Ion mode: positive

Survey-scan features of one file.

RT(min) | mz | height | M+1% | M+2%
62.63 | 536.2 | 4.5e5 | - | -
62.67 | 703.2 | 1.0e6 | - | -
62.67 | 616.8 | 9.4e5 | 62 | -
62.71 | 898.3 | 5.3e6 | 40 | 8
62.71 | 510.8 | 2.2e6 | 9 | -
62.71 | 667.1 | 1.0e6 | 33 | -
62.71 | 425.8 | 8.5e5 | 12 | 18
62.75 | 550.9 | 1.0e6 | - | -
62.75 | 534.0 | 5.3e5 | - | -
62.75 | 599.4 | 4.5e5 | - | -
62.75 | 837.8 | 4.2e5 | 29 | 28
62.84 | 688.8 | 7.3e5 | - | -
62.84 | 545.4 | 7.3e5 | - | -
62.84 | 670.6 | 6.5e5 | - | -
62.88 | 702.8 | 8.2e5 | - | -
62.88 | 545.1 | 8.2e5 | - | -
62.92 | 681.2 | 7.8e5 | - | -
63.01 | 674.2 | 1.4e6 | - | -
63.01 | 814.6 | 9.0e5 | - | -
63.01 | 581.3 | 5.6e5 | - | -
63.01 | 529.4 | 4.8e5 | - | -
63.05 | 688.3 | 1.3e6 | - | -
63.09 | 539.5 | 1.0e6 | - | -
63.18 | 673.8 | 1.2e6 | - | -
63.18 | 543.0 | 1.1e6 | - | -
63.31 | 674.4 | 1.4e6 | - | -
63.47 | 553.0 | 1.9e6 | - | -
63.51 | 568.6 | 1.0e6 | 28 | -
63.51 | 548.0 | 4.4e5 | - | -
63.56 | 828.6 | 4.2e5 | 47 | -
63.60 | 693.0 | 1.1e6 | - | -
63.60 | 568.1 | 9.1e5 | - | -
63.60 | 479.9 | 8.6e5 | - | -
63.60 | 758.6 | 6.2e5 | 66 | -
63.64 | 692.5 | 2.4e6 | 25 | -
63.64 | 914.1 | 4.7e5 | - | -
63.68 | 543.4 | 1.3e7 | - | -
63.68 | 548.8 | 1.2e6 | - | -
63.68 | 602.4 | 4.4e5 | - | -
63.71 | 510.5 | 1.3e6 | 28 | -
